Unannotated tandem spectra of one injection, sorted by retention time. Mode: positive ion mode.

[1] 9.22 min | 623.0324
             ProductMz  RelativeIntensity (%)
---------------------------------------------
              168.0046                      9
              206.9681                      6
              218.9262                      6
              245.9388                     12
              248.9907                      6
              274.9298                      8
              287.9200                      7
              287.9648                      6
              289.9460                      7
              291.9386                      7
              311.9391                      8
              329.9452                      6
              331.9399                      8
              331.9634                      8
              336.9490                      9
              340.3570                      8
              351.9540                     15
              393.9326                     12
              393.9669                     19
              395.9554                      8
              413.9676                     19
              414.9886                      8
              415.9608                     10
              455.9538                      8
              455.9888                     26
              457.9779                     10
              475.9940                     30
              477.9366                     10
              477.9793                     49
              478.9868                      7
              540.0043                     93
              541.0093                     20
              558.0195                     32
              559.0065                      6
              602.0331                      7
              623.0298                    100

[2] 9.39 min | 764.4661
             ProductMz  RelativeIntensity (%)
---------------------------------------------
              158.9665                     92
              226.9528                    100
              375.2337                      3
              393.1854                      3
              514.4508                      4
              560.2536                      4
              560.3206                      3
              560.4980                     53
              561.4984                     29
              562.4522                      5
              562.5009                      4
              761.5992                      5

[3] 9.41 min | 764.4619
             ProductMz  RelativeIntensity (%)
---------------------------------------------
              158.9660                    100
              226.9509                     59
              560.4989                     58
              561.4946                     20
              562.5035                      9
              761.5323                      3
              762.5369                      4

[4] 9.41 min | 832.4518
             ProductMz  RelativeIntensity (%)
---------------------------------------------
              158.9648                     40
              226.9512                    100
              294.9413                      6
              560.5003                     16
              561.4977                      8

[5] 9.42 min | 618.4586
             ProductMz  RelativeIntensity (%)
---------------------------------------------
              251.0844                      8
              252.0890                      6
              311.9510                      8
              329.9476                      5
              351.2824                      6
              351.9535                      7
              393.9647                      8
              413.9631                     15
              415.9540                      9
              415.9822                      7
              455.9764                      6
              476.0008                     13
              477.9902                     16
              540.0070                     28
              558.0068                     13
              560.4038                     11
              560.4970                    100
              561.5049                     39
              562.5032                      6
              615.4992                     13
              616.5117                      7

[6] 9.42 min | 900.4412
             ProductMz  RelativeIntensity (%)
---------------------------------------------
              158.9681                     45
              159.9725                      4
              226.9508                    100
              227.9568                      7
              228.9555                      3
              294.9371                     15
              362.9291                      4
              365.1077                      3
              365.1316                      4
              560.4966                     12
              561.4655                      3
              561.5176                      4
              563.2529                      3
              619.2978                      4

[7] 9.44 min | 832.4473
             ProductMz  RelativeIntensity (%)
---------------------------------------------
              158.9647                     51
              226.9525                    100
              227.9448                      3
              294.9371                      9
              560.5013                     19
              561.4327                      3
              561.5049                      6
              830.6786                      3

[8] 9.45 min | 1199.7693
             ProductMz  RelativeIntensity (%)
---------------------------------------------
              362.9402                      4
              560.5104                      3
              732.4185                      4
             1197.7524                      6
             1199.7778                    100

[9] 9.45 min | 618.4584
             ProductMz  RelativeIntensity (%)
---------------------------------------------
              187.0734                      9
              204.9847                      9
              210.1177                     10
              232.9390                      9
              251.0997                     14
              267.9346                      9
              268.8784                      9
              290.0049                     12
              331.9067                      9
              331.9582                     13
              351.9537                     16
              391.9807                     13
              393.9730                     18
              414.9381                      9
              475.9882                     12
              477.9968                     29
              539.9388                     17
              540.0122                     43
              560.4924                    100
              561.5094                     38
              562.4914                     10
              615.4431                     10
              615.4937                     18
              616.4915                     18

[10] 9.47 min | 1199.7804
             ProductMz  RelativeIntensity (%)
---------------------------------------------
              362.8991                      7
              362.9409                      4
              369.3215                      4
              430.9276                      5
             1199.7798                    100

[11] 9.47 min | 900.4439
             ProductMz  RelativeIntensity (%)
---------------------------------------------
              158.9669                     37
              159.9750                      4
              226.9017                      6
              226.9503                    100
              227.9560                      7
              294.9402                     10
              365.1393                      5
              560.5063                     10
              561.5040                      5
              761.5806                      3

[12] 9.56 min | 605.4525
             ProductMz  RelativeIntensity (%)
---------------------------------------------
              147.1236                      5
              163.0250                      5
              195.0676                      6
              200.9546                     48
              226.9527                      5
              234.9427                      5
              323.1389                      9
              323.1952                    100
              324.1803                      6
              325.2090                     17
              326.2220                      9
              327.1462                      6
              327.2229                     24
              328.2272                     14
              495.2846                      6
              603.5329                      5

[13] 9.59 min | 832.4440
             ProductMz  RelativeIntensity (%)
---------------------------------------------
              158.9659                     39
              184.0766                      4
              200.9557                      6
              216.9237                     12
              218.9244                      4
              226.9513                    100
              294.9386                      7
              362.9145                      4
              418.8131                      3
              528.5020                      3
              560.4993                     11
              561.5074                      4
              563.5166                      3
              829.6262                      3
              830.5585                      3

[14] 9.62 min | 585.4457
             ProductMz  RelativeIntensity (%)
---------------------------------------------
              158.9691                      7
              174.9998                      5
              175.0792                      4
              175.9603                      5
              176.0666                      5
              208.2090                      8
              209.1947                      5
              210.1836                      4
              217.0277                      4
              226.9525                      8
              243.9329                      5
              264.2655                      6
              301.2182                     11
              333.1570                      4
              382.9591                      5
              511.3590                      6
              529.3201                      4
              529.3695                      6
              530.3963                      4
              582.4539                      4
              583.4117                      4
              585.4460                    100

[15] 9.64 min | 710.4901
             ProductMz  RelativeIntensity (%)
---------------------------------------------
              158.9648                      5
              200.9188                      3
              200.9526                     14
              226.9556                      4
              303.0785                      3
              312.0198                      4
              329.2433                      3
              336.9283                      6
              528.4682                      3
              574.3163                      4
              574.3747                      5
              574.5150                    100
              575.3931                      3
              575.5213                     40
              576.4913                      6
              576.5389                      6
              707.5513                      6
              708.4907                      5

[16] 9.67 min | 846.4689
             ProductMz  RelativeIntensity (%)
---------------------------------------------
              158.9655                     53
              159.9809                      3
              179.0169                      3
              200.9556                      6
              226.9527                    100
              227.9566                      5
              243.9489                      3
              313.0551                      3
              354.8887                      3
              404.9248                      3
              574.3917                      6
              574.4445                      4
              574.5157                     14
              575.5062                     12
              629.4858                      3

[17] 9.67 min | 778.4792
             ProductMz  RelativeIntensity (%)
---------------------------------------------
              158.9655                     75
              158.9948                      6
              200.9362                      7
              200.9595                     18
              216.9174                      6
              226.8914                      7
              226.9525                    100
              270.9713                      7
              392.1957                      5
              407.1956                      6
              409.2112                      7
              470.1174                      5
              560.5096                      7
              574.5169                     41
              575.5064                      9
              643.4209                      6
              652.4623                     10
              776.5427                      5

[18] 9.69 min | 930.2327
             ProductMz  RelativeIntensity (%)
---------------------------------------------
              158.9631                     11
              216.9258                      7
              223.0639                      3
              226.9545                     20
              243.9263                      4
              244.8506                      3
              270.9824                      4
              287.0071                      3
              299.0276                      3
              299.0687                      3
              300.0522                      4
              301.0488                      3
              304.0473                      3
              352.8954                      8
              355.0783                      3
              356.0739                      4
              357.0457                      4
              357.0754                      4
              358.0055                      3
              359.0257                      5
              360.0218                      5
              361.0197                      3
              371.0900                      6
              373.0600                      3
              373.1085                      3
              420.8571                      3
              430.0776                      3
              430.9223                      3
              445.1231                      4
              447.1170                      4
              524.8077                      3
              560.5095                      5
              574.5195                      4
              619.8441                      3
              735.5500                      3
              930.2326                    100

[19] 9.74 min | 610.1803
             ProductMz  RelativeIntensity (%)
---------------------------------------------
              135.0061                      5
              147.0684                      5
              149.0453                     11
              167.0571                     52
              168.0586                      6
              200.9529                     19
              221.0844                      8
              225.0403                      6
              239.0315                      4
              239.0956                     82
              240.0930                     15
              241.0957                      7
              267.0002                      7
              268.9784                      6
              270.9784                      5
              281.0528                     11
              285.0106                     60
              286.0094                     16
              287.0044                      6
              299.0610                     62
              300.0593                     18
              301.0596                      9
              303.0183                     21
              304.0248                      5
              344.9748                     10
              355.0685                    100
              356.0674                     32
              357.0619                     20
              358.0610                      5
              373.0811                     13
              374.0755                      6
              415.0363                     13
              416.0324                      6
              418.9909                     27
              419.9926                     11
              420.9911                      5

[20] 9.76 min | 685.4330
             ProductMz  RelativeIntensity (%)
---------------------------------------------
              200.9486                      1
              206.8881                      1
              226.9550                      1
              244.9766                      1
              407.2934                      2
              413.9491                      1
              560.4999                      1
              682.5589                      1
              683.5275                      1
              685.4284                    100

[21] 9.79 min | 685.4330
             ProductMz  RelativeIntensity (%)
---------------------------------------------
              685.4330                    100

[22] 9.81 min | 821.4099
             ProductMz  RelativeIntensity (%)
---------------------------------------------
              216.9232                      3
              226.9500                      4
              685.4336                    100
              686.2495                      3
              686.4351                     40
              687.4432                     12

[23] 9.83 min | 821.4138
             ProductMz  RelativeIntensity (%)
---------------------------------------------
              158.9645                      9
              216.9269                      9
              218.9038                      3
              226.9512                     13
              286.9132                      3
              478.8638                      4
              560.4800                      4
              685.3174                      7
              685.4399                    100
              686.4392                     49
              687.4471                     14
              704.4268                      4

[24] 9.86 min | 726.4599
             ProductMz  RelativeIntensity (%)
---------------------------------------------
              588.5306                      6
              685.4318                    100
              686.4350                     49
              687.4394                     14

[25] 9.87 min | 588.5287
             ProductMz  RelativeIntensity (%)
---------------------------------------------
              158.9710                      8
              216.9247                      4
              218.9217                      4
              219.0523                      3
              221.0881                      3
              226.9391                      6
              235.2258                      3
              258.8717                      3
              429.2138                      3
              545.2393                      3
              585.6136                      6
              586.5299                      3
              586.5783                      4
              588.5284                    100

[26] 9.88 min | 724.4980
             ProductMz  RelativeIntensity (%)
---------------------------------------------
              588.5287                     28
              589.5349                     10
              685.4315                    100
              686.4336                     35
              687.4431                      5

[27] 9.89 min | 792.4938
             ProductMz  RelativeIntensity (%)
---------------------------------------------
              126.0741                      6
              135.0052                      5
              135.9990                      8
              158.9650                    100
              159.9627                      8
              184.9891                      5
              200.9503                     17
              216.9284                     15
              226.8940                      6
              226.9496                     89
              227.9492                      9
              254.1510                      5
              289.1039                      5
              320.1217                      5
              327.1826                      6
              339.1708                      5
              376.2575                      6
              588.5253                     42
              589.5328                     17
              608.3610                      5
              721.5779                      7
              722.5868                      6
              789.6128                      9

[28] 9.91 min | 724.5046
             ProductMz  RelativeIntensity (%)
---------------------------------------------
              588.5307                     60
              589.5292                     18
              685.2969                      6
              685.4315                    100
              686.4356                     40
              687.4379                      4

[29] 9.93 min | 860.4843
             ProductMz  RelativeIntensity (%)
---------------------------------------------
              158.9303                      3
              158.9669                     44
              198.1255                      7
              216.9194                      5
              226.9505                    100
              227.9449                      4
              294.9444                      9
              420.8861                      4
              588.5302                     15
              589.5051                      7
              721.5882                      6

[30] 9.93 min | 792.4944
             ProductMz  RelativeIntensity (%)
---------------------------------------------
              114.0638                      7
              134.0333                      6
              158.9642                     95
              184.8801                      6
              200.9469                     11
              223.0908                      6
              226.9493                    100
              244.9834                      9
              260.9332                      7
              327.2313                      6
              352.8945                      6
              354.8814                      6
              423.1819                      6
              588.5231                     47
              589.4331                      8
              589.5112                     26
              658.4464                      7
              721.4993                      6
              721.5382                      7
              727.5562                      6

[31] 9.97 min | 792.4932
             ProductMz  RelativeIntensity (%)
---------------------------------------------
              142.9474                      5
              158.9651                    100
              159.9729                      4
              216.9250                     11
              226.9522                     79
              227.9541                      4
              257.1400                      5
              281.9885                      5
              284.9839                      4
              510.3115                      4
              588.5158                     28
              589.4769                      6
              589.5333                     22
              590.5323                      6
              667.4775                      4
              722.5542                      9

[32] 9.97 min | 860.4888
             ProductMz  RelativeIntensity (%)
---------------------------------------------
              158.9668                     43
              198.1246                      6
              226.9519                    100
              227.9541                      5
              294.9388                      7
              588.5192                     12
              589.5089                      4
              589.5436                      5
              721.5860                      3

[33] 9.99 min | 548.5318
             ProductMz  RelativeIntensity (%)
---------------------------------------------
               95.0812                     11
              176.0515                      7
              208.2089                    100
              209.2086                     25
              216.9319                      7
              218.9174                      9
              226.2148                     13
              226.9556                     12
              236.2408                     22
              237.2335                     10
              252.2595                      9
              264.2685                     18
              278.9771                      7
              299.3313                      9
              545.3658                     12
              545.5074                      7

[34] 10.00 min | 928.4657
             ProductMz  RelativeIntensity (%)
---------------------------------------------
              158.9655                     30
              200.9470                      4
              226.9083                      6
              226.9514                    100
              227.9559                      5
              243.9418                      4
              294.9359                      9
              352.8839                      4
              362.9134                      8
              588.5314                     11
              589.5414                      7

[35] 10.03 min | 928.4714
             ProductMz  RelativeIntensity (%)
---------------------------------------------
              158.9639                     27
              162.0291                      3
              200.9574                      3
              216.9246                      6
              218.9271                      4
              226.9532                    100
              238.9194                      3
              244.9748                      5
              294.9321                     13
              331.0180                      4
              352.8927                      4
              354.9093                      4
              362.9079                      8
              362.9352                      7
              420.8333                      4
              430.9120                      6
              456.8269                      4
              498.8710                      5
              523.0250                      3
              588.5336                     10
              789.5387                      5

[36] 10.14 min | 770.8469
             ProductMz  RelativeIntensity (%)
---------------------------------------------
              109.0290                      4
              158.9653                     18
              175.9626                      4
              200.9530                      4
              209.9415                      3
              213.0129                      4
              216.9260                      6
              226.9527                    100
              294.9305                     11
              298.0143                      5
              355.2660                      4
              362.9278                     21
              382.2440                      3
              430.9001                      6
              430.9350                      4
              567.4698                      3
              632.4685                      6
              632.5205                     11
              632.5692                     19
              633.4964                      5
              633.5510                     11
              634.3992                      5
              634.5604                      8
              635.5710                      6
              657.4515                      4
              700.4863                      5
              702.5518                      4
              703.6047                      4
              704.5826                      4
              704.6266                      3

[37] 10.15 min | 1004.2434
             ProductMz  RelativeIntensity (%)
---------------------------------------------
              158.9679                     28
              169.0606                      6
              226.9521                     69
              239.0877                      7
              243.9381                     10
              270.9786                      6
              273.0879                      6
              294.9429                      9
              299.0098                      6
              299.0740                      6
              303.9937                      8
              305.0038                      6
              341.0506                      6
              355.0699                     14
              356.0114                      6
              356.0625                     15
              357.0586                     10
              359.0174                      8
              360.0237                      6
              361.0014                      8
              362.9146                     10
              372.0917                      6
              392.2462                      7
              392.8923                      8
              406.9505                      7
              430.8591                      6
              430.9168                      9
              431.0624                      7
              431.0926                      6
              460.8781                      6
              531.8692                      6
              566.8958                      6
              595.7943                      6
              704.6098                      6
              746.4514                      6
             1004.2459                    100

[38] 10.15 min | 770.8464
             ProductMz  RelativeIntensity (%)
---------------------------------------------
              158.9675                     22
              162.0502                      4
              200.9580                      4
              226.8759                      5
              226.9491                    100
              227.9495                      6
              228.9607                      5
              265.9583                      4
              294.9342                     10
              337.9455                      3
              361.1263                      4
              362.8650                      6
              362.9204                     24
              430.9182                      4
              565.4180                      4
              570.4581                      3
              632.4259                      3
              632.4820                      5
              632.5591                     29
              633.4791                      3
              633.5613                      9
              634.5320                      4
              634.5880                      8
              635.5499                      3
              701.5588                      4
              702.5975                      9
              703.4636                      3
              703.5842                      7
              704.6104                      3
              767.5540                      5

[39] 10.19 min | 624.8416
             ProductMz  RelativeIntensity (%)
---------------------------------------------
              158.9600                      6
              216.9177                     19
              218.9230                      6
              226.9527                     15
              269.9137                      5
              310.9901                      4
              331.9524                      5
              333.2563                      3
              336.9029                      4
              340.3659                      4
              343.2573                      3
              351.9706                      4
              355.1261                      3
              413.9595                      5
              415.9858                      6
              455.9885                      6
              457.9838                      5
              475.9856                      6
              477.9742                     10
              539.9874                     18
              541.0146                      4
              557.9307                      3
              558.0041                      6
              621.8792                      8
              621.9339                     12
              622.0291                    100
              622.9731                      9
              623.0277                     19

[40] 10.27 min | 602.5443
             ProductMz  RelativeIntensity (%)
---------------------------------------------
              107.9743                      5
              135.0025                     16
              158.9731                      5
              159.9622                      5
              172.9815                      6
              208.2070                      5
              222.2257                     14
              226.9542                     11
              234.2274                     12
              243.9388                      5
              260.9472                      7
              264.2430                      5
              270.9832                      7
              459.1308                      6
              602.5399                    100

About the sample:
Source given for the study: animalia
Instrument: maXis
Preparation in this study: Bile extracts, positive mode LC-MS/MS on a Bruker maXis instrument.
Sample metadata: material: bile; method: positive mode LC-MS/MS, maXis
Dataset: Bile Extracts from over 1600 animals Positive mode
